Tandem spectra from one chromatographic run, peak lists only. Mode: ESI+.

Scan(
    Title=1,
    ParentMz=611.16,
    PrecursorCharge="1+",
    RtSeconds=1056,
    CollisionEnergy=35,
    peaks={302.78: 100, 448.52: 5, 464.07: 2, 464.72: 25}
)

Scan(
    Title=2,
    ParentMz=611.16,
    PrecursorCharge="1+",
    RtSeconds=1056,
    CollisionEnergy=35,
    peaks={302.76: 83, 303.71: 100, 448.61: 3, 449.66: 9, 464.62: 13, 465.69: 37}
)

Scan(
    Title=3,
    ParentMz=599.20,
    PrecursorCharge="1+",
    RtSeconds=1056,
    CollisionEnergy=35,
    peaks={460.81: 7, 478.76: 7, 562.80: 41, 580.73: 100}
)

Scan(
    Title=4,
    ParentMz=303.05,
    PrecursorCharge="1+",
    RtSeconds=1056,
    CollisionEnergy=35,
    peaks={285.01: 1, 302.76: 100}
)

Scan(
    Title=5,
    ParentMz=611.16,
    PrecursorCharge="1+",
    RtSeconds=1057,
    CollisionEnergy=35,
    peaks={302.72: 100, 448.51: 7, 464.18: 4, 464.81: 25}
)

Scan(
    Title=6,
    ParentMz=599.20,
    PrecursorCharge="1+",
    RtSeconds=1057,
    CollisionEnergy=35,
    peaks={460.75: 5, 478.81: 7, 562.81: 39, 580.75: 100}
)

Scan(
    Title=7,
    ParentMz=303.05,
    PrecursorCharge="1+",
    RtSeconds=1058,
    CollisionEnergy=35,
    peaks={302.78: 100}
)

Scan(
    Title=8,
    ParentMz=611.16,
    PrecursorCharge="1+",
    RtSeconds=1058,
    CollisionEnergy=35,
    peaks={302.79: 100, 448.46: 6, 464.59: 28}
)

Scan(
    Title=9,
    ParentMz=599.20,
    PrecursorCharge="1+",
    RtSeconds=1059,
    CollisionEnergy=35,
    peaks={460.80: 6, 478.77: 8, 562.85: 41, 580.74: 100}
)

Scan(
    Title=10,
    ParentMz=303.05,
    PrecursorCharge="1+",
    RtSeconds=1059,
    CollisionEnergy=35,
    peaks={302.72: 100}
)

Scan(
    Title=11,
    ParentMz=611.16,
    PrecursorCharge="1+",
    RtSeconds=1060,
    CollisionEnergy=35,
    peaks={302.74: 100, 448.50: 6, 464.72: 28}
)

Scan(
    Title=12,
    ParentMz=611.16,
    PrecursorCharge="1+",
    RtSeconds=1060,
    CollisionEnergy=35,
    peaks={302.77: 79, 303.70: 100, 448.74: 3, 449.71: 7, 464.84: 14, 465.72: 34}
)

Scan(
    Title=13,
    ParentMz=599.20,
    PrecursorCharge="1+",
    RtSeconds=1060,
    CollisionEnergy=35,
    peaks={460.80: 6, 478.69: 8, 562.83: 40, 580.67: 100}
)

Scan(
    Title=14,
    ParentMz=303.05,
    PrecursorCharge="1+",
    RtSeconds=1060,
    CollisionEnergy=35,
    peaks={302.75: 100}
)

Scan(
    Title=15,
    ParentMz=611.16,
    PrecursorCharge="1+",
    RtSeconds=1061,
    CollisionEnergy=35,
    peaks={302.74: 100, 448.61: 6, 464.64: 29}
)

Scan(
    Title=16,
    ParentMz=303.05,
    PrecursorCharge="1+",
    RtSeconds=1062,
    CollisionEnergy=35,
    peaks={302.74: 100}
)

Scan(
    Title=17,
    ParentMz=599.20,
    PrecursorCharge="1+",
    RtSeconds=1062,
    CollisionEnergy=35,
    peaks={460.86: 6, 478.80: 8, 562.80: 41, 580.70: 100}
)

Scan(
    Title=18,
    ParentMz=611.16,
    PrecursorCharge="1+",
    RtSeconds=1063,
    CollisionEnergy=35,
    peaks={302.73: 100, 448.60: 6, 464.64: 27}
)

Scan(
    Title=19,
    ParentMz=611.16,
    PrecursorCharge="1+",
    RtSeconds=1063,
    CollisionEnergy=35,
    peaks={302.76: 86, 303.69: 100, 448.71: 3, 449.61: 7, 464.66: 10, 465.70: 40}
)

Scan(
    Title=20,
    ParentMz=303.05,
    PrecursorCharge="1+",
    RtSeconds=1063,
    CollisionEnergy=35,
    peaks={284.73: 1, 302.72: 100}
)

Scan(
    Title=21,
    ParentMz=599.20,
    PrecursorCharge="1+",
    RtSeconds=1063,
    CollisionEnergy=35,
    peaks={460.81: 5, 478.75: 7, 562.82: 41, 580.74: 100}
)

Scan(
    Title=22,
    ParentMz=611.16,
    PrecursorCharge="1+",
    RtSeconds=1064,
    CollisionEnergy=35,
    peaks={302.76: 100, 448.69: 5, 464.69: 29, 610.92: 2}
)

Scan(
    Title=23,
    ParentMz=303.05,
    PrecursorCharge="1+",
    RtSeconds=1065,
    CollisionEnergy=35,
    peaks={284.70: 1, 302.71: 100}
)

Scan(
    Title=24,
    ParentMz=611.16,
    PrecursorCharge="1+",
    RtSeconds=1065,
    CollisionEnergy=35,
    peaks={302.73: 93, 303.78: 81, 304.73: 100, 448.56: 5, 449.52: 3, 450.51: 11, 464.72: 12, 465.67: 16, 466.67: 48, 594.72: 4}
)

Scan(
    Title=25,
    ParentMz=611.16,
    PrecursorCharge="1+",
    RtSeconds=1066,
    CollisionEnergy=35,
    peaks={302.73: 100, 448.55: 6, 464.63: 28, 610.89: 4}
)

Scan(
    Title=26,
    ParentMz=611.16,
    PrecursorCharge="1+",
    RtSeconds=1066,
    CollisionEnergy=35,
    peaks={302.74: 83, 303.78: 100, 448.74: 4, 449.73: 7, 464.67: 12, 465.71: 39}
)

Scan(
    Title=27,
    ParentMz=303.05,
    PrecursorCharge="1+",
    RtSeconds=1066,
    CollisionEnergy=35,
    peaks={284.71: 1, 302.74: 100}
)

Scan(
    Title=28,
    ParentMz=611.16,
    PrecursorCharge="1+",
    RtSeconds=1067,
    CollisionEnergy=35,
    peaks={302.79: 100, 448.60: 7, 464.59: 29, 610.96: 5}
)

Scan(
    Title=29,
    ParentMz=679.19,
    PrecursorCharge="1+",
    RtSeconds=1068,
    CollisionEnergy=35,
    peaks={324.64: 6, 354.78: 4, 486.44: 22, 498.77: 3, 516.59: 5, 632.87: 4, 660.75: 100, 679.06: 3}
)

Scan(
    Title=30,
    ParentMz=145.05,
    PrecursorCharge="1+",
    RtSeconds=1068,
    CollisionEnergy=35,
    peaks={144.57: 100}
)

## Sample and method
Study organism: Solanum lycopersicum
Instrument: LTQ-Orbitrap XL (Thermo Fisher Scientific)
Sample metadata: dev stage: stage 4 fruit; tissue: fruit; organism: Solanum lycopersicum; cultivar: Micro-Tom; ecotype: Micro-Tom
Title: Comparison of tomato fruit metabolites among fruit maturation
